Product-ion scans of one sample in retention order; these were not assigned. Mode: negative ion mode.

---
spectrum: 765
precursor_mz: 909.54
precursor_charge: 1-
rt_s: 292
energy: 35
m_z: [788.78, 774.73, 773.74, 772.63, 771.64, 770.70, 625.49, 599.40, 582.54, 581.41, 463.31, 420.38, 419.34, 327.30, 307.32, 297.05, 284.31, 283.30]
h: [7, 7, 10, 27, 8, 9, 16, 31, 18, 95, 8, 10, 67, 13, 5, 14, 12, 100]

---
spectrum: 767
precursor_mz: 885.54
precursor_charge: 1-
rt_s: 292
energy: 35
m_z: [601.47, 600.47, 599.57, 597.51, 582.53, 581.40, 580.72, 579.42, 439.32, 420.42, 419.34, 417.45, 304.15, 303.37, 297.13, 284.35, 283.30, 281.31]
h: [28, 11, 34, 6, 21, 94, 10, 16, 6, 6, 68, 10, 7, 27, 19, 15, 100, 13]

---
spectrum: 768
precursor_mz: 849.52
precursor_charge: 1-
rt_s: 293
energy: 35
m_z: [714.62, 671.67, 452.46, 279.38, 255.38]
h: [100, 2, 1, 8, 2]

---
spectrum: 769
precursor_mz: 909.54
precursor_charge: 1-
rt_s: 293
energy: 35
m_z: [789.65, 788.76, 774.77, 773.65, 772.65, 770.72, 625.45, 599.55, 582.52, 581.50, 579.47, 463.47, 420.33, 419.35, 327.40, 297.20, 284.31, 283.29]
h: [8, 11, 8, 5, 31, 7, 22, 33, 19, 100, 5, 6, 10, 58, 13, 15, 15, 94]

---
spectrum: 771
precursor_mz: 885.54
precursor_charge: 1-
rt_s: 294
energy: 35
m_z: [764.51, 601.39, 600.47, 599.54, 582.50, 581.41, 579.60, 439.43, 420.43, 419.36, 417.43, 304.25, 303.25, 297.10, 284.35, 283.36, 281.27, 259.24]
h: [5, 19, 5, 29, 19, 100, 4, 5, 11, 64, 4, 7, 30, 17, 9, 99, 5, 7]

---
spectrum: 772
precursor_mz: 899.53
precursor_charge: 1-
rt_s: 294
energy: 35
m_z: [764.68, 763.83, 762.57, 721.71, 719.64, 478.46, 452.49, 328.38, 327.27, 303.26, 283.36, 281.37]
h: [96, 71, 100, 2, 2, 2, 2, 1, 4, 8, 1, 2]

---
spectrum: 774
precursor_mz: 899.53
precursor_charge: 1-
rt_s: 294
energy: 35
m_z: [764.61, 763.64, 762.68, 721.74, 719.68, 478.48, 327.37, 303.37, 281.35]
h: [100, 30, 67, 1, 1, 1, 3, 7, 2]

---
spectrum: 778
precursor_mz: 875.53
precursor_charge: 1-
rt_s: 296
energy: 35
m_z: [740.70, 739.85, 738.70, 697.66, 695.64, 478.54, 304.45, 303.29, 281.30, 279.34]
h: [100, 47, 81, 2, 2, 2, 1, 5, 3, 6]

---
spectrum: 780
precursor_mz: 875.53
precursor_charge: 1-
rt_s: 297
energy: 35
m_z: [740.61, 739.88, 738.65, 697.71, 478.46, 417.43, 303.37, 281.43, 279.34]
h: [100, 35, 47, 2, 2, 1, 3, 4, 7]

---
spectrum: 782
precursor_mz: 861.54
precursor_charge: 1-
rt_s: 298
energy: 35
m_z: [740.76, 599.41, 595.59, 582.49, 581.43, 579.41, 577.46, 420.43, 419.37, 415.32, 315.06, 297.10, 284.42, 283.36, 281.41, 280.30, 279.25, 241.03]
h: [5, 21, 5, 14, 87, 5, 17, 9, 49, 8, 5, 17, 9, 100, 8, 5, 29, 8]

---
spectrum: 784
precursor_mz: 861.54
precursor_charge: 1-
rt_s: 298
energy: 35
m_z: [740.76, 600.47, 599.43, 582.37, 581.34, 578.66, 577.46, 437.41, 420.46, 419.39, 415.30, 297.06, 284.44, 283.34, 281.34, 280.33, 279.29, 241.01]
h: [8, 4, 23, 12, 87, 5, 17, 5, 8, 64, 7, 18, 13, 100, 6, 6, 32, 8]

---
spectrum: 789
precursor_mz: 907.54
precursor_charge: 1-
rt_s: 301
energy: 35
m_z: [788.82, 773.68, 772.62, 770.72, 770.04, 729.82, 462.35, 401.36, 327.24, 283.40]
h: [1, 2, 100, 5, 1, 2, 3, 1, 4, 1]

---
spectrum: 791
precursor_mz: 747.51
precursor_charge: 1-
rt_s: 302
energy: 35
m_z: [509.33, 484.45, 483.42, 465.50, 437.50, 436.35, 418.51, 417.33, 391.30, 328.35, 327.39, 284.33, 283.33, 282.32, 281.23, 279.30, 256.37, 255.25]
h: [2, 2, 12, 7, 7, 28, 4, 3, 15, 4, 29, 6, 20, 10, 100, 2, 4, 44]

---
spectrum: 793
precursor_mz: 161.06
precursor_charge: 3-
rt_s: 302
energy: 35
m_z: [142.88, 133.18, 116.15, 105.01, 97.78]
h: [100, 79, 37, 42, 34]

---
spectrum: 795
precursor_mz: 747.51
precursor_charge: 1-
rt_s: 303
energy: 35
m_z: [509.54, 491.29, 483.38, 465.40, 437.44, 436.46, 418.49, 391.34, 328.40, 327.38, 303.39, 284.37, 283.37, 282.31, 281.31, 279.40, 256.32, 255.27]
h: [3, 3, 10, 8, 4, 14, 4, 14, 3, 13, 3, 5, 10, 16, 100, 2, 9, 54]

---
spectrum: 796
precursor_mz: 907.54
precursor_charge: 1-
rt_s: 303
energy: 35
m_z: [788.70, 772.61, 770.69, 729.68, 462.44, 401.38, 327.32, 283.33]
h: [1, 100, 3, 2, 3, 2, 5, 2]

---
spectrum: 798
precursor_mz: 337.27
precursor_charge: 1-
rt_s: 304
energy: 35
m_z: [309.23, 294.58, 293.44, 276.04, 264.53, 258.27, 257.12, 256.24, 237.05, 182.79]
h: [100, 14, 29, 16, 21, 10, 42, 25, 8, 14]

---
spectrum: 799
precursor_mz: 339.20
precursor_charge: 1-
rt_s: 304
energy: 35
m_z: [322.26, 311.42, 309.22, 298.27, 297.41, 296.41, 295.60, 283.40, 279.36, 273.32, 269.41, 257.24, 254.17, 237.14, 199.28, 185.25, 184.01, 183.04]
h: [6, 9, 4, 7, 27, 23, 100, 39, 27, 9, 8, 4, 7, 4, 13, 9, 5, 48]

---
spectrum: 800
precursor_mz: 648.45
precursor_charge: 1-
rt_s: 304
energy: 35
m_z: [631.11, 629.73, 613.54, 612.49, 603.85, 583.35, 549.64, 519.69, 513.62, 510.93, 505.32, 449.88, 421.42, 419.56, 374.38, 349.32, 209.00, 196.91]
h: [2, 2, 3, 100, 2, 2, 1, 4, 1, 1, 2, 1, 1, 2, 2, 2, 2, 3]

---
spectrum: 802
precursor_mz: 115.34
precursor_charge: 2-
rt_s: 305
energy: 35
m_z: [70.83]
h: [100]

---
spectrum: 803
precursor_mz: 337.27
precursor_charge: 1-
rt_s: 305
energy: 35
m_z: [319.53, 310.26, 309.43, 293.32, 251.37, 249.35, 246.39, 206.98, 196.84, 165.03, 126.86]
h: [10, 10, 100, 58, 29, 13, 5, 16, 12, 19, 23]

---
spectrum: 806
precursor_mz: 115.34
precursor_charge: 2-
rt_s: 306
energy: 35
m_z: [97.83]
h: [100]

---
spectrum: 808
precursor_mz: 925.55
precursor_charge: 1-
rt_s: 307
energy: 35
m_z: [790.54, 788.66, 747.63, 480.54, 327.34, 283.33]
h: [100, 4, 2, 2, 4, 4]

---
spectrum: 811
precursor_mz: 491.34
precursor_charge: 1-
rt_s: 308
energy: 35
m_z: [446.49, 433.46, 356.41, 355.45, 354.41, 325.44, 324.44]
h: [1, 100, 3, 18, 12, 3, 1]

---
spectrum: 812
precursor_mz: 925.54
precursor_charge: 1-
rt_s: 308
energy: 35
m_z: [790.53, 788.67, 747.62, 480.45, 327.22, 283.43]
h: [100, 3, 2, 2, 3, 4]

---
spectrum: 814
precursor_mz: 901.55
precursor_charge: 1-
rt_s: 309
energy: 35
m_z: [766.64, 764.67, 763.96, 723.63, 595.51, 480.50, 303.29, 297.33, 283.27]
h: [100, 5, 1, 2, 2, 2, 8, 2, 2]

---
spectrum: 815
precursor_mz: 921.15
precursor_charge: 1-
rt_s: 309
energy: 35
m_z: [883.54, 875.66, 874.74, 873.72, 872.93, 860.97, 859.96, 800.83, 786.26, 785.45, 784.66, 783.80, 782.91, 752.66, 751.48, 750.71, 699.67, 665.36]
h: [8, 10, 28, 100, 19, 9, 8, 23, 56, 22, 80, 25, 44, 45, 19, 24, 28, 20]

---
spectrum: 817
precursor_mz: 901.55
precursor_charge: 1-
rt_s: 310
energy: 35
m_z: [766.66, 764.64, 723.59, 480.59, 303.30, 283.41]
h: [100, 3, 2, 2, 7, 3]

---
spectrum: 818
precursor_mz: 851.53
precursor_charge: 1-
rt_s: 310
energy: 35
m_z: [716.73, 715.83, 714.73, 673.63, 452.53, 281.29, 279.32, 255.36]
h: [100, 18, 24, 2, 1, 8, 1, 3]

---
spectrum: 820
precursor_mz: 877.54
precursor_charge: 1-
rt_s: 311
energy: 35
m_z: [742.63, 740.73, 699.77, 283.42, 281.32, 279.36]
h: [100, 14, 2, 2, 4, 4]

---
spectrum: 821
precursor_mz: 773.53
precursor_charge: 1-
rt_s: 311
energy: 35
m_z: [511.33, 493.42, 489.34, 419.41, 415.38, 307.34, 284.33, 283.41, 281.31, 280.17, 279.26, 255.31]
h: [15, 9, 2, 15, 2, 8, 2, 63, 5, 3, 100, 3]

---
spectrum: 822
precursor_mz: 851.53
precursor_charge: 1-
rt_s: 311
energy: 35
m_z: [717.36, 716.59, 715.72, 714.65, 672.91, 539.68, 503.22, 452.51, 391.46, 281.35, 280.22, 279.44, 256.28, 255.33]
h: [2, 48, 100, 29, 2, 3, 2, 1, 1, 3, 5, 4, 1, 2]

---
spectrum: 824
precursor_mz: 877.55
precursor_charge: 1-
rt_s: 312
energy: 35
m_z: [742.55, 740.74, 699.81, 480.28, 283.41, 281.38, 279.33]
h: [100, 5, 2, 1, 2, 2, 6]

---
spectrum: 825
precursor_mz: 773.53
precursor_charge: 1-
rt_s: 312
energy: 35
m_z: [511.42, 507.41, 493.62, 489.36, 419.38, 415.37, 307.41, 283.28, 281.50, 280.58, 279.30, 255.44]
h: [16, 2, 7, 1, 19, 2, 9, 68, 3, 2, 100, 2]

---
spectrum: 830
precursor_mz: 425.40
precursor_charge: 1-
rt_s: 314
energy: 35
m_z: [407.70, 406.92, 382.71, 381.50, 380.30, 379.59, 365.19, 363.42, 354.69, 353.44, 350.36, 339.21, 311.65, 310.65, 297.76, 280.17, 239.24, 211.93]
h: [9, 6, 10, 100, 32, 26, 4, 59, 3, 16, 3, 3, 6, 4, 3, 4, 4, 5]

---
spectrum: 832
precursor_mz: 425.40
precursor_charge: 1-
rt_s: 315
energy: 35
m_z: [408.67, 407.67, 406.77, 382.47, 381.54, 380.58, 379.59, 367.53, 364.50, 363.46, 362.14, 354.57, 353.43, 352.79, 341.07, 339.32, 283.33, 213.37]
h: [8, 18, 13, 16, 100, 65, 43, 6, 6, 54, 4, 5, 10, 5, 4, 5, 5, 4]

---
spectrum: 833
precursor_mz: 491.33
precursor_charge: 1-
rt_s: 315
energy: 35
m_z: [476.39, 471.61, 459.46, 454.70, 448.61, 447.56, 446.47, 445.66, 444.45, 433.46, 356.36, 355.39, 354.50, 326.57, 325.39, 324.31, 251.44, 196.06]
h: [5, 3, 100, 5, 9, 24, 4, 11, 5, 9, 15, 41, 22, 3, 11, 34, 3, 5]

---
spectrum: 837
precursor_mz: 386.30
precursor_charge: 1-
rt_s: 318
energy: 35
m_z: [367.54, 353.32, 342.45, 341.56, 339.59, 325.44, 323.36, 281.33, 267.05]
h: [2, 2, 100, 8, 2, 3, 4, 1, 1]

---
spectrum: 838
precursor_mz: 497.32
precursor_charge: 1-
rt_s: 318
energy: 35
m_z: [479.64, 478.79, 453.42, 452.54, 451.26, 449.49, 437.62, 435.62, 434.47, 423.74, 415.42, 403.59, 390.40, 389.38, 367.65, 270.36, 254.36, 236.29]
h: [8, 13, 5, 11, 4, 3, 14, 7, 10, 3, 4, 3, 4, 38, 2, 4, 100, 6]

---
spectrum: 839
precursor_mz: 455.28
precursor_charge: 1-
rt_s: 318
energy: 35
m_z: [437.66, 436.50, 423.47, 422.57, 419.36, 411.43, 410.49, 409.51, 408.48, 394.82, 393.56, 392.62, 380.53, 369.40]
h: [2, 7, 1, 1, 100, 2, 9, 3, 2, 2, 1, 8, 5, 1]

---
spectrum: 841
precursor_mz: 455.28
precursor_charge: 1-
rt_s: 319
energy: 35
m_z: [436.58, 419.42, 410.62, 408.64, 393.41, 392.39, 380.39]
h: [2, 100, 6, 1, 2, 3, 1]

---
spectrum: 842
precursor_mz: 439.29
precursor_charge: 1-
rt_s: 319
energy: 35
m_z: [421.60, 420.38, 403.56, 397.54, 396.53, 395.59, 394.50, 393.64, 381.89, 379.52, 378.48, 377.45, 370.50, 367.55, 340.51, 339.49, 303.51, 283.43]
h: [30, 11, 39, 8, 6, 100, 20, 15, 7, 5, 12, 66, 4, 18, 5, 11, 4, 5]

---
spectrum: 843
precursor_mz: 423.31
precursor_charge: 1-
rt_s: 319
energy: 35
m_z: [405.49, 395.43, 380.42, 379.46, 378.55, 363.53, 361.65, 360.90, 355.39, 351.48, 349.55, 329.36, 328.43, 327.31, 302.75, 301.35, 292.52, 291.36]
h: [54, 8, 23, 100, 45, 6, 9, 5, 13, 12, 10, 5, 43, 24, 4, 10, 9, 5]

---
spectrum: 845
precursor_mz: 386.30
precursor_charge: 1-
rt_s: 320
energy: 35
m_z: [369.58, 367.36, 357.26, 353.44, 342.45, 339.55, 329.51, 325.47, 323.43, 317.21, 313.34, 308.98, 301.16, 291.12, 283.34, 281.42, 276.91, 141.22]
h: [2, 9, 5, 4, 100, 6, 2, 13, 5, 3, 2, 3, 3, 2, 4, 5, 2, 2]

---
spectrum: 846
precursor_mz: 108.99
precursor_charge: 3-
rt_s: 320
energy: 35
m_z: [108.18]
h: [100]

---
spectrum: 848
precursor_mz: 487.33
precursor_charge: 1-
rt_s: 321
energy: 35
m_z: [470.63, 469.39, 451.67, 443.53, 419.54, 368.44, 352.31]
h: [2, 1, 2, 5, 3, 1, 100]

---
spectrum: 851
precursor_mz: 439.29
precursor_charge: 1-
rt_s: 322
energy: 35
m_z: [422.66, 421.42, 409.38, 403.43, 396.30, 395.48, 394.46, 393.65, 383.46, 378.56, 377.56, 367.52, 366.00, 339.39, 303.52]
h: [1, 3, 1, 100, 2, 13, 3, 2, 1, 4, 15, 4, 1, 1, 1]

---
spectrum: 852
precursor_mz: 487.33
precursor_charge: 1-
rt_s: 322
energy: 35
m_z: [443.52, 419.38, 352.33, 308.41, 247.09]
h: [6, 1, 100, 2, 1]

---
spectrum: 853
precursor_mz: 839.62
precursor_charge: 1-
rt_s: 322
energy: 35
m_z: [703.67, 702.67, 701.67, 700.54, 419.47, 325.31, 303.27, 283.23]
h: [5, 7, 5, 2, 100, 1, 1, 2]

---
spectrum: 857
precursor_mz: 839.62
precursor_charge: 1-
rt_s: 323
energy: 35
m_z: [704.71, 703.57, 702.67, 701.58, 419.41, 350.48, 325.35, 303.44, 283.48]
h: [1, 6, 6, 9, 100, 2, 1, 3, 3]

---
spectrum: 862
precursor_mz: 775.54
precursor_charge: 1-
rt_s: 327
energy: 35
m_z: [742.78, 731.34, 714.68, 511.55, 494.58, 493.47, 491.56, 464.55, 420.49, 419.21, 327.50, 309.41, 284.48, 283.26, 282.38, 281.38, 279.10, 255.24]
h: [3, 3, 2, 11, 2, 9, 3, 2, 2, 12, 3, 2, 10, 64, 10, 100, 2, 2]

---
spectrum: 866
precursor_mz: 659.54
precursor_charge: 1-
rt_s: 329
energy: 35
m_z: [643.06, 641.57, 638.91, 627.83, 624.87, 623.62, 615.99, 614.28, 591.43, 587.64, 558.81, 525.42, 524.49, 523.88, 435.42, 327.36, 312.36, 311.28]
h: [7, 5, 7, 5, 7, 9, 11, 6, 15, 8, 5, 14, 100, 15, 5, 7, 5, 9]

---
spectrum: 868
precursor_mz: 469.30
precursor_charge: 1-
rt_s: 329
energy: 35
m_z: [451.57, 450.67, 449.59, 437.36, 436.65, 434.34, 433.35, 425.57, 424.63, 423.48, 409.71, 407.55, 406.60, 401.43, 396.76, 383.49, 364.69, 326.58]
h: [3, 6, 2, 12, 3, 3, 100, 2, 4, 2, 2, 6, 12, 6, 4, 2, 2, 2]

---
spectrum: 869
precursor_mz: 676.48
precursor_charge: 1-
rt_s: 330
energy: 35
m_z: [640.64, 631.95, 538.80]
h: [100, 1, 1]

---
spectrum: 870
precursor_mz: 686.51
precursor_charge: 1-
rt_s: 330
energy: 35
m_z: [640.53]
h: [100]

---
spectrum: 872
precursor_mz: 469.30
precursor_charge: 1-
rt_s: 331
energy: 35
m_z: [451.59, 450.59, 437.25, 433.47, 425.42, 424.55, 423.63, 422.58, 409.54, 407.49, 406.56, 405.73, 401.19, 397.51, 368.50, 366.55, 365.41, 325.41]
h: [2, 4, 7, 100, 4, 14, 2, 3, 4, 3, 2, 2, 11, 3, 3, 2, 3, 2]

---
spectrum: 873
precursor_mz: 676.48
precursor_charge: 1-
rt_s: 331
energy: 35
m_z: [640.63]
h: [100]

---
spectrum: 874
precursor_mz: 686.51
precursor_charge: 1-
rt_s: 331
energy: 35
m_z: [669.64, 667.69, 640.57]
h: [2, 1, 100]

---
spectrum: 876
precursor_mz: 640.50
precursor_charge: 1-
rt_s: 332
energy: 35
m_z: [622.77, 590.49, 539.64, 538.58, 375.40, 374.41, 358.37, 323.44, 317.36, 316.29]
h: [2, 5, 16, 100, 7, 56, 2, 2, 1, 11]

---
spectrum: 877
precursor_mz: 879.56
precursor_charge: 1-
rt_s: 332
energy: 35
m_z: [744.74, 743.85, 742.71, 701.78, 699.69, 480.44, 419.46, 283.32, 281.44, 280.50, 279.27]
h: [100, 25, 48, 2, 1, 2, 1, 4, 8, 1, 2]

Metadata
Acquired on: Thermo LTQ XL
Run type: pooled QC
Sample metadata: material: Blood (plasma); chromatography: Reversed phase; Agilent Pursuit 5 C18 (150 x 2.1mm, 5um)
Data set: Development of Novel Pancreatic Cancer Diagnostic Biomarkers via Lipidomic Profiling - Untargeted metabolomics in mice plasma
